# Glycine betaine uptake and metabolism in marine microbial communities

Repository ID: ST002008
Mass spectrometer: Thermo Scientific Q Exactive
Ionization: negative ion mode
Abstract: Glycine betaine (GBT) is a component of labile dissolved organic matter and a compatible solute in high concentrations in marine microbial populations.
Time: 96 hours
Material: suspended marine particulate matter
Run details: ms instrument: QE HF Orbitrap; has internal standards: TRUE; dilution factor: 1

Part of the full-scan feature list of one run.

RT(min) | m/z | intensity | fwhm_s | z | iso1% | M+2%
2.75 | 90.970 | 2.0e5 | 29 | - | - | -
2.75 | 95.024 | 1.4e5 | 12 | - | - | -
2.76 | 228.056 | 2.2e5 | 13 | - | - | -
2.76 | 99.925 | 1.9e5 | 34 | - | - | -
2.79 | 164.035 | 1.8e5 | 48 | - | - | -
2.79 | 80.916 | 1.0e5 | 14 | - | - | -
2.81 | 80.011 | 1.8e5 | 41 | - | - | -
2.82 | 100.039 | 1.4e5 | 12 | - | - | -
2.84 | 60.979 | 2.9e5 | 23 | - | - | -
2.84 | 193.066 | 1.1e5 | 8 | - | - | -
2.84 | 227.202 | 1.1e5 | 14 | - | - | -
2.85 | 146.965 | 1.6e5 | 39 | - | - | -
2.85 | 312.902 | 9.2e4 | 11 | - | - | -
2.87 | 61.005 | 2.7e5 | 24 | - | - | -
2.87 | 180.957 | 1.9e5 | 26 | - | - | -
2.87 | 147.067 | 1.3e5 | 23 | - | - | -
2.90 | 171.067 | 2.9e5 | 13 | - | - | -
2.90 | 133.051 | 2.8e5 | 16 | - | - | -
2.90 | 157.051 | 2.5e5 | 23 | - | - | -
2.90 | 96.008 | 1.2e5 | 14 | - | - | -
2.92 | 123.901 | 1.6e5 | 74 | - | - | -
2.92 | 146.024 | 1.1e5 | 30 | - | - | -
2.93 | 246.930 | 1.7e5 | 55 | - | - | -
2.93 | 140.009 | 1.0e5 | 18 | - | - | -
2.95 | 131.035 | 3.1e5 | 15 | - | - | -
2.96 | 140.965 | 1.3e5 | 36 | - | - | -
2.98 | 96.959 | 3.6e5 | 29 | - | - | -
2.98 | 130.040 | 3.5e5 | 16 | - | - | -
2.98 | 177.077 | 1.2e5 | 8 | - | - | -
2.98 | 311.169 | 9.0e4 | 6 | - | - | -
3.00 | 182.012 | 1.3e5 | 17 | - | - | -
3.00 | 72.008 | 1.3e5 | 10 | - | - | -
3.01 | 228.052 | 1.8e5 | 28 | - | - | -
3.01 | 63.999 | 1.4e5 | 8 | - | - | -
3.03 | 117.018 | 1.2e5 | 20 | - | - | -
3.03 | 88.003 | 1.1e5 | 11 | - | - | -
3.04 | 186.078 | 1.7e5 | 24 | - | - | -
3.04 | 122.966 | 1.7e5 | 10 | - | - | -
3.04 | 198.078 | 1.3e5 | 15 | - | - | -
3.06 | 120.056 | 4.1e5 | 16 | - | - | -
3.07 | 87.008 | 1.1e5 | 14 | - | - | -
3.11 | 92.049 | 1.6e5 | 68 | - | - | -
3.11 | 325.185 | 1.3e5 | 36 | - | - | -
3.12 | 102.055 | 1.1e5 | 12 | - | - | -
3.14 | 214.080 | 2.1e5 | 22 | - | - | -
3.14 | 194.905 | 1.8e5 | 29 | - | - | -
3.14 | 138.019 | 1.8e5 | 18 | - | - | -
3.14 | 124.051 | 1.7e5 | 18 | - | - | -
3.17 | 134.894 | 9.8e4 | 13 | - | - | -
3.18 | 294.904 | 1.5e5 | 13 | - | - | -
3.22 | 166.957 | 1.2e5 | 12 | - | - | -
3.23 | 228.049 | 1.9e5 | 28 | - | - | -
3.23 | 141.001 | 1.2e5 | 25 | - | - | -
3.25 | 162.959 | 3.2e5 | 60 | - | - | -
3.26 | 60.967 | 5.0e5 | 7 | - | - | -
3.26 | 61.017 | 3.1e5 | 14 | - | - | -
3.26 | 239.140 | 1.1e5 | 7 | - | - | -
3.28 | 121.051 | 5.8e5 | 7 | - | - | -
3.28 | 60.980 | 3.2e5 | 13 | - | - | -
3.29 | 133.991 | 2.4e5 | 14 | - | - | -
3.31 | 129.091 | 1.1e5 | 23 | - | - | -
3.37 | 61.009 | 1.9e5 | 43 | - | - | -
3.39 | 138.019 | 1.2e5 | 32 | - | - | -
3.40 | 105.045 | 4.0e5 | 12 | - | - | -
3.40 | 120.056 | 3.7e5 | 6 | - | - | -
3.40 | 60.957 | 3.5e5 | 40 | - | - | -
3.40 | 148.051 | 3.2e5 | 6 | - | - | -
3.40 | 130.040 | 3.0e5 | 13 | - | - | -
3.40 | 171.067 | 2.9e5 | 5 | - | - | -
3.40 | 186.078 | 2.3e5 | 7 | - | - | -
3.40 | 177.078 | 1.3e5 | 6 | - | - | -
3.40 | 146.072 | 1.1e5 | 4 | - | - | -
3.42 | 82.029 | 6.1e5 | 4 | - | - | -
3.42 | 65.013 | 5.6e5 | 6 | - | - | -
3.42 | 92.024 | 4.4e5 | 6 | - | - | -
3.42 | 121.051 | 4.4e5 | 7 | - | - | -
3.42 | 136.051 | 4.1e5 | 14 | - | - | -
3.42 | 134.035 | 3.9e5 | 6 | - | - | -
3.42 | 111.055 | 3.7e5 | 6 | - | - | -
3.42 | 133.051 | 3.6e5 | 8 | - | - | -
3.42 | 86.024 | 3.6e5 | 10 | - | - | -
3.42 | 61.036 | 3.3e5 | 40 | - | - | -
3.42 | 81.045 | 3.1e5 | 7 | - | - | -
3.42 | 114.019 | 2.9e5 | 6 | - | - | -
3.42 | 95.024 | 2.8e5 | 17 | - | - | -
3.42 | 125.035 | 2.6e5 | 18 | - | - | -
3.42 | 124.051 | 2.6e5 | 10 | - | - | -
3.42 | 60.979 | 2.4e5 | 16 | - | - | -
3.42 | 97.040 | 1.7e5 | 8 | - | - | -
3.47 | 239.140 | 1.6e5 | 40 | - | - | -
3.47 | 227.202 | 1.4e5 | 40 | - | - | -
3.50 | 88.003 | 1.1e5 | 15 | - | - | -
3.51 | 135.944 | 3.7e5 | 149 | - | - | -
3.51 | 166.957 | 9.8e4 | 8 | - | - | -
3.53 | 82.040 | 5.6e5 | 4 | - | - | -
3.53 | 159.067 | 2.3e5 | 4 | - | - | -
3.53 | 110.035 | 1.9e5 | 7 | - | - | -
3.56 | 146.024 | 1.3e5 | 12 | - | - | -
3.58 | 171.102 | 1.1e5 | 6 | - | - | -
3.58 | 102.055 | 1.1e5 | 26 | - | - | -
3.62 | 60.870 | 5.7e5 | 5 | - | - | -
3.64 | 61.998 | 2.1e5 | 7 | - | - | -
3.66 | 61.027 | 2.9e5 | 40 | - | - | -
3.67 | 61.005 | 3.0e5 | 12 | - | - | -
3.67 | 228.043 | 2.2e5 | 33 | - | - | -
3.69 | 60.980 | 4.0e5 | 23 | - | - | -
3.69 | 61.017 | 2.7e5 | 25 | - | - | -
3.69 | 146.965 | 1.3e5 | 26 | - | - | -
3.70 | 61.017 | 3.4e5 | 7 | - | - | -
3.72 | 171.067 | 6.2e5 | 3 | - | - | -
3.72 | 110.975 | 4.7e5 | 15 | - | - | -
3.72 | 123.055 | 4.0e5 | 7 | - | - | -
3.72 | 136.051 | 3.3e5 | 8 | - | - | -
3.72 | 163.062 | 2.7e5 | 4 | - | - | -
3.77 | 157.012 | 9.1e4 | 7 | - | - | -
3.78 | 228.046 | 1.8e5 | 4 | - | - | -
3.78 | 180.957 | 1.2e5 | 44 | - | - | -
3.80 | 63.999 | 1.5e5 | 8 | - | - | -
3.80 | 112.984 | 1.0e5 | 11 | - | - | -
3.80 | 80.916 | 9.7e4 | 8 | - | - | -
3.81 | 111.055 | 2.2e5 | 8 | - | - | -
3.81 | 99.019 | 1.4e5 | 7 | - | - | -
3.83 | 82.953 | 5.4e5 | 11 | - | - | -
3.83 | 84.950 | 1.9e5 | 14 | - | - | -
3.83 | 99.925 | 1.6e5 | 21 | - | - | -
3.83 | 100.039 | 1.1e5 | 8 | - | - | -
3.85 | 132.056 | 6.0e5 | 7 | - | - | -
3.85 | 91.029 | 5.9e5 | 6 | - | - | -
3.85 | 82.040 | 5.8e5 | 5 | - | - | -
3.85 | 145.051 | 5.5e5 | 8 | - | - | -
3.85 | 65.013 | 5.1e5 | 7 | - | - | -
3.85 | 171.067 | 2.2e5 | 8 | - | - | -
3.85 | 150.066 | 2.0e5 | 11 | - | - | -
3.85 | 118.040 | 1.7e5 | 7 | - | - | -
3.85 | 311.169 | 1.7e5 | 78 | - | - | -
3.85 | 88.003 | 1.1e5 | 8 | - | - | -
3.88 | 336.328 | 1.4e5 | 23 | - | - | -
3.91 | 186.006 | 1.7e5 | 25 | - | - | -
3.92 | 60.980 | 6.0e5 | 6 | - | - | -
3.92 | 60.978 | 2.8e5 | 8 | - | - | -
3.94 | 87.008 | 1.3e5 | 7 | - | - | -
3.97 | 226.054 | 3.0e5 | 28 | - | - | -
3.97 | 90.970 | 1.4e5 | 64 | - | - | -
3.97 | 246.930 | 1.2e5 | 21 | - | - | -
3.99 | 114.935 | 5.5e5 | 8 | - | - | -
4.00 | 137.035 | 3.6e5 | 25 | - | - | -
4.00 | 93.045 | 1.6e5 | 28 | - | - | -
4.00 | 129.091 | 1.2e5 | 22 | - | - | -
4.02 | 227.201 | 1.9e5 | 24 | - | - | -
4.03 | 294.904 | 1.4e5 | 31 | - | - | -
4.03 | 61.007 | 1.2e5 | 13 | - | - | -
4.05 | 85.028 | 2.8e5 | 34 | - | - | -
4.05 | 130.040 | 1.4e5 | 8 | - | - | -
4.06 | 89.023 | 8.5e4 | 8 | - | - | -
4.11 | 60.957 | 2.8e5 | 5 | - | - | -
4.11 | 325.185 | 1.7e5 | 13 | - | - | -
4.11 | 102.055 | 8.4e4 | 7 | - | - | -
4.13 | 136.051 | 1.7e5 | 11 | - | - | -
4.13 | 60.974 | 1.4e5 | 11 | - | - | -
4.16 | 61.027 | 3.1e5 | 6 | - | - | -
4.16 | 61.009 | 1.4e5 | 18 | - | - | -
4.16 | 146.024 | 7.9e4 | 11 | - | - | -
4.21 | 60.957 | 3.2e5 | 12 | - | - | -
4.24 | 123.901 | 1.7e5 | 24 | - | - | -
4.24 | 111.019 | 1.3e5 | 19 | - | - | -
4.27 | 294.904 | 1.6e5 | 17 | - | - | -
4.30 | 132.056 | 5.1e5 | 9 | - | - | -
4.30 | 92.024 | 3.5e5 | 29 | - | - | -
4.30 | 82.029 | 3.1e5 | 18 | - | - | -
4.30 | 99.019 | 2.9e5 | 5 | - | - | -
4.30 | 81.045 | 2.3e5 | 27 | - | - | -
4.30 | 107.043 | 1.9e5 | 8 | - | - | -
4.30 | 163.062 | 1.9e5 | 23 | - | - | -
4.30 | 110.035 | 1.8e5 | 14 | - | - | -
4.30 | 107.024 | 1.7e5 | 12 | - | - | -
4.30 | 175.062 | 1.4e5 | 8 | - | - | -
4.30 | 154.087 | 1.1e5 | 8 | - | - | -
4.30 | 162.067 | 1.0e5 | 8 | - | - | -
4.32 | 68.013 | 2.8e5 | 8 | - | - | -
4.32 | 130.040 | 2.5e5 | 11 | - | - | -
4.32 | 148.051 | 2.3e5 | 8 | - | - | -
4.32 | 228.037 | 2.1e5 | 17 | - | - | -
4.32 | 150.066 | 1.9e5 | 15 | - | - | -
4.32 | 281.249 | 1.4e5 | 11 | - | - | -
4.33 | 61.003 | 3.4e5 | 10 | - | - | -
4.33 | 140.965 | 1.2e5 | 22 | - | - | -
4.35 | 61.027 | 3.3e5 | 15 | - | - | -
4.35 | 105.045 | 2.2e5 | 6 | - | - | -
4.35 | 171.067 | 1.9e5 | 14 | - | - | -
4.35 | 147.067 | 1.4e5 | 6 | - | - | -
4.35 | 246.930 | 1.3e5 | 11 | - | - | -
4.36 | 186.113 | 1.5e5 | 22 | - | - | -
4.38 | 316.739 | 1.8e5 | 12 | - | - | -
4.40 | 318.738 | 1.2e5 | 6 | - | - | -
4.41 | 217.835 | 9.4e4 | 7 | - | - | -
4.43 | 215.837 | 1.4e5 | 18 | - | - | -
4.44 | 211.882 | 1.7e5 | 10 | - | - | -
4.44 | 80.011 | 1.7e5 | 47 | - | - | -
4.46 | 60.957 | 3.3e5 | 17 | - | - | -
4.46 | 61.017 | 2.5e5 | 16 | - | - | -
4.46 | 63.999 | 1.8e5 | 31 | - | - | -
4.46 | 87.008 | 1.6e5 | 41 | - | - | -
4.47 | 82.040 | 4.3e5 | 8 | - | - | -
4.47 | 228.038 | 2.1e5 | 47 | - | - | -
4.47 | 137.940 | 1.7e5 | 114 | - | - | -
4.47 | 99.019 | 1.7e5 | 16 | - | - | -
4.50 | 60.974 | 1.8e5 | 15 | - | - | -
4.52 | 92.049 | 1.5e5 | 46 | - | - | -
4.54 | 120.056 | 6.0e5 | 6 | - | - | -
4.54 | 171.067 | 5.4e5 | 6 | - | - | -
4.54 | 118.040 | 5.1e5 | 8 | - | - | -
4.54 | 105.045 | 5.0e5 | 5 | - | - | -
4.54 | 157.051 | 4.5e5 | 8 | - | - | -
4.54 | 134.035 | 3.9e5 | 8 | - | - | -
4.54 | 133.051 | 3.4e5 | 10 | - | - | -
4.54 | 148.051 | 3.2e5 | 8 | - | - | -
4.54 | 136.051 | 3.0e5 | 26 | - | - | -
4.54 | 150.066 | 2.6e5 | 8 | - | - | -
4.54 | 123.055 | 2.5e5 | 22 | - | - | -
4.54 | 95.024 | 1.5e5 | 7 | - | - | -
4.55 | 115.039 | 2.5e5 | 41 | - | - | -
4.55 | 61.011 | 1.4e5 | 8 | - | - | -
4.60 | 82.040 | 3.3e5 | 8 | - | - | -
4.60 | 61.998 | 2.1e5 | 9 | - | - | -
4.60 | 102.055 | 1.0e5 | 6 | - | - | -
4.62 | 227.201 | 1.6e5 | 21 | - | - | -
4.63 | 61.027 | 3.1e5 | 33 | - | - | -
4.66 | 84.008 | 2.4e5 | 25 | - | - | -
4.66 | 105.935 | 9.1e4 | 6 | - | - | -
4.73 | 129.060 | 9.7e4 | 7 | - | - | -
4.74 | 325.184 | 1.5e5 | 34 | - | - | -
4.74 | 129.091 | 1.1e5 | 21 | - | - | -
4.76 | 61.036 | 3.9e5 | 8 | - | - | -
4.76 | 117.018 | 1.3e5 | 9 | - | - | -
4.76 | 207.945 | 1.1e5 | 17 | - | - | -
4.77 | 61.017 | 2.7e5 | 19 | - | - | -
4.77 | 63.999 | 1.5e5 | 15 | - | - | -
4.77 | 112.985 | 8.8e4 | 6 | - | - | -
4.79 | 138.019 | 1.4e5 | 54 | - | - | -
4.80 | 141.001 | 1.1e5 | 17 | - | - | -
4.82 | 123.901 | 1.4e5 | 25 | - | - | -
4.82 | 281.249 | 8.3e4 | 8 | - | - | -
4.84 | 228.037 | 1.9e5 | 7 | - | - | -
4.87 | 339.904 | 5.0e5 | 132 | - | - | -
4.87 | 81.045 | 1.9e5 | 12 | - | - | -
4.87 | 163.062 | 1.8e5 | 8 | - | - | -
4.87 | 246.930 | 1.5e5 | 25 | - | - | -
4.87 | 239.140 | 1.1e5 | 50 | - | - | -
4.88 | 60.980 | 4.0e5 | 17 | - | - | -
4.88 | 560.877 | 9.2e4 | 7 | - | - | -
4.91 | 228.033 | 1.9e5 | 19 | - | - | -
4.91 | 140.965 | 9.3e4 | 7 | - | - | -
4.93 | 336.327 | 1.5e5 | 8 | - | - | -
4.95 | 61.027 | 3.1e5 | 18 | - | - | -
4.95 | 136.051 | 1.9e5 | 20 | - | - | -
4.95 | 207.087 | 1.1e5 | 10 | - | - | -
4.96 | 145.051 | 5.9e5 | 5 | - | - | -
4.96 | 120.056 | 5.2e5 | 4 | - | - | -
4.96 | 91.029 | 5.2e5 | 5 | - | - | -
4.96 | 121.051 | 5.2e5 | 4 | - | - | -
4.96 | 131.035 | 4.6e5 | 10 | - | - | -
4.96 | 118.040 | 4.3e5 | 7 | - | - | -
4.96 | 157.051 | 4.3e5 | 13 | - | - | -
4.96 | 130.040 | 4.3e5 | 11 | - | - | -
4.96 | 171.067 | 3.7e5 | 11 | - | - | -
4.96 | 105.045 | 3.6e5 | 10 | - | - | -
4.96 | 148.051 | 3.0e5 | 11 | - | - | -
4.96 | 177.077 | 2.1e5 | 8 | - | - | -
4.96 | 162.067 | 1.8e5 | 8 | - | - | -
4.98 | 311.169 | 1.6e5 | 29 | - | - | -
4.99 | 154.087 | 1.3e5 | 20 | - | - | -
5.01 | 180.957 | 1.3e5 | 34 | - | - | -
5.02 | 294.904 | 1.1e5 | 7 | - | - | -
5.04 | 80.011 | 2.5e5 | 29 | - | - | -
5.04 | 194.905 | 1.5e5 | 19 | - | - | -
5.04 | 74.990 | 1.2e5 | 8 | - | - | -
5.05 | 228.932 | 2.6e5 | 30 | - | - | -
5.05 | 123.901 | 1.7e5 | 23 | - | - | -
5.07 | 60.974 | 1.8e5 | 5 | - | - | -
5.10 | 61.999 | 1.9e5 | 20 | - | - | -
5.15 | 117.928 | 1.8e5 | 22 | - | - | -
5.15 | 115.039 | 1.3e5 | 8 | - | - | -
5.16 | 124.051 | 1.2e5 | 8 | - | - | -
5.18 | 114.935 | 4.9e5 | 5 | - | - | -
5.18 | 171.067 | 1.4e5 | 7 | - | - | -
5.20 | 336.328 | 1.1e5 | 30 | - | - | -
5.21 | 129.091 | 1.5e5 | 9 | - | - | -
5.21 | 92.049 | 1.1e5 | 8 | - | - | -
5.23 | 136.040 | 4.6e5 | 4 | - | - | -
5.23 | 61.027 | 2.8e5 | 23 | - | - | -
5.23 | 90.970 | 1.3e5 | 15 | - | - | -
5.24 | 61.027 | 2.4e5 | 14 | - | - | -
5.24 | 138.019 | 9.6e4 | 16 | - | - | -
5.26 | 114.935 | 6.2e5 | 31 | - | - | -
5.26 | 95.979 | 1.5e5 | 22 | - | - | -
5.27 | 61.009 | 1.9e5 | 32 | - | - | -
5.29 | 180.093 | 5.2e5 | 25 | - | - | -
5.29 | 122.966 | 1.8e5 | 52 | - | - | -
5.29 | 166.957 | 1.2e5 | 6 | - | - | -
5.31 | 132.056 | 6.2e5 | 6 | - | - | -
5.31 | 120.056 | 2.9e5 | 5 | - | - | -
5.31 | 121.051 | 2.6e5 | 5 | - | - | -
5.31 | 157.051 | 1.6e5 | 5 | - | - | -
5.32 | 92.024 | 3.6e5 | 6 | - | - | -
5.32 | 145.051 | 3.5e5 | 6 | - | - | -
5.32 | 136.051 | 2.5e5 | 10 | - | - | -
5.32 | 105.045 | 2.3e5 | 6 | - | - | -
5.32 | 159.067 | 1.8e5 | 5 | - | - | -
5.32 | 171.067 | 1.8e5 | 5 | - | - | -
5.32 | 131.035 | 1.5e5 | 10 | - | - | -
5.32 | 81.045 | 1.4e5 | 7 | - | - | -
5.32 | 88.003 | 1.4e5 | 8 | - | - | -
5.32 | 150.066 | 1.1e5 | 6 | - | - | -
5.35 | 68.013 | 1.8e5 | 22 | - | - | -
5.35 | 99.019 | 1.5e5 | 11 | - | - | -
5.35 | 114.019 | 1.2e5 | 6 | - | - | -
5.35 | 80.916 | 1.1e5 | 16 | - | - | -
5.37 | 162.959 | 2.5e5 | 41 | - | - | -
5.37 | 178.081 | 1.9e5 | 31 | - | - | -
5.37 | 61.999 | 1.9e5 | 8 | - | - | -
5.37 | 63.999 | 1.8e5 | 24 | - | - | -
5.38 | 61.003 | 3.0e5 | 26 | - | - | -
5.38 | 129.091 | 1.1e5 | 9 | - | - | -
5.40 | 261.096 | 2.9e5 | 27 | - | - | -
5.40 | 146.024 | 1.2e5 | 42 | - | - | -
5.41 | 194.905 | 1.8e5 | 38 | - | - | -
5.41 | 311.169 | 1.3e5 | 37 | - | - | -
5.41 | 61.991 | 1.3e5 | 7 | - | - | -
5.41 | 154.087 | 1.0e5 | 7 | - | - | -
5.47 | 199.036 | 1.3e5 | 21 | - | - | -
5.49 | 61.005 | 2.9e5 | 14 | - | - | -
5.50 | 60.870 | 5.0e5 | 5 | - | - | -
5.52 | 135.043 | 1.1e5 | 11 | - | - | -
5.54 | 115.039 | 1.3e5 | 13 | - | - | -
5.54 | 240.938 | 1.1e5 | 8 | - | - | -
5.55 | 95.983 | 5.7e5 | 18 | - | - | -
5.55 | 121.051 | 1.8e5 | 10 | - | - | -
5.55 | 96.975 | 1.0e5 | 19 | - | - | -
5.57 | 227.202 | 1.4e5 | 55 | - | - | -
5.57 | 80.916 | 9.5e4 | 4 | - | - | -
5.58 | 61.016 | 4.6e5 | 14 | - | - | -
5.61 | 325.185 | 1.3e5 | 14 | - | - | -
5.63 | 79.956 | 1.9e5 | 25 | - | - | -
5.63 | 123.901 | 1.5e5 | 14 | - | - | -
5.63 | 61.010 | 1.4e5 | 26 | - | - | -
5.64 | 61.027 | 2.5e5 | 13 | - | - | -
5.64 | 239.140 | 1.3e5 | 7 | - | - | -
5.66 | 60.974 | 1.8e5 | 11 | - | - | -
5.68 | 228.029 | 2.1e5 | 47 | - | - | -
5.71 | 136.051 | 3.6e5 | 6 | - | - | -
5.71 | 281.249 | 1.2e5 | 9 | - | - | -
5.72 | 240.938 | 9.3e4 | 5 | - | - | -
5.74 | 95.983 | 5.5e5 | 12 | - | - | -
5.74 | 82.029 | 4.4e5 | 13 | - | - | -
5.74 | 61.027 | 3.2e5 | 7 | - | - | -
5.74 | 163.062 | 1.8e5 | 7 | - | - | -
5.74 | 100.039 | 1.1e5 | 13 | - | - | -
5.75 | 105.935 | 1.1e5 | 20 | - | - | -
5.77 | 114.935 | 5.9e5 | 7 | - | - | -
5.80 | 61.027 | 2.7e5 | 3 | - | - | -
5.80 | 61.998 | 2.1e5 | 6 | - | - | -
5.82 | 61.002 | 5.9e5 | 6 | - | - | -
5.82 | 137.940 | 1.2e5 | 19 | - | - | -
5.82 | 95.979 | 9.7e4 | 14 | - | - | -
5.83 | 214.080 | 2.1e5 | 11 | - | - | -
5.83 | 228.024 | 2.0e5 | 34 | - | - | -
5.85 | 325.185 | 1.4e5 | 38 | - | - | -
5.86 | 120.056 | 5.5e5 | 6 | - | - | -
5.86 | 130.040 | 5.2e5 | 7 | - | - | -
5.86 | 105.045 | 5.1e5 | 6 | - | - | -
5.86 | 171.067 | 4.4e5 | 7 | - | - | -
5.86 | 118.040 | 4.0e5 | 6 | - | - | -
5.86 | 121.051 | 3.6e5 | 6 | - | - | -
5.86 | 150.066 | 2.9e5 | 14 | - | - | -
5.88 | 81.045 | 3.2e5 | 15 | - | - | -
5.88 | 123.055 | 3.1e5 | 15 | - | - | -
5.88 | 148.051 | 2.9e5 | 6 | - | - | -
5.88 | 95.024 | 2.1e5 | 9 | - | - | -
5.88 | 96.008 | 1.2e5 | 7 | - | - | -
5.88 | 88.003 | 1.1e5 | 6 | - | - | -
5.89 | 60.979 | 1.9e5 | 31 | - | - | -
5.91 | 61.036 | 2.7e5 | 40 | - | - | -
5.91 | 560.876 | 1.5e5 | 8 | - | - | -
5.91 | 154.087 | 1.4e5 | 18 | - | - | -
5.95 | 115.039 | 1.5e5 | 28 | - | - | -
5.95 | 239.140 | 1.4e5 | 10 | - | - | -
5.97 | 61.017 | 5.1e5 | 7 | - | - | -
5.98 | 164.035 | 2.6e5 | 14 | - | - | -
6.00 | 132.056 | 5.9e5 | 6 | - | - | -
6.00 | 91.029 | 5.8e5 | 5 | - | - | -
6.00 | 148.051 | 1.8e5 | 5 | - | - | -
6.02 | 82.040 | 5.3e5 | 5 | - | - | -
6.02 | 145.051 | 4.0e5 | 5 | - | - | -
6.02 | 68.013 | 3.4e5 | 20 | - | - | -
6.02 | 99.019 | 2.3e5 | 10 | - | - | -
6.02 | 63.999 | 1.8e5 | 18 | - | - | -
6.02 | 135.065 | 1.7e5 | 22 | - | - | -
6.02 | 114.019 | 1.6e5 | 12 | - | - | -
6.02 | 124.051 | 1.4e5 | 8 | - | - | -
6.05 | 103.998 | 1.0e5 | 17 | - | - | -
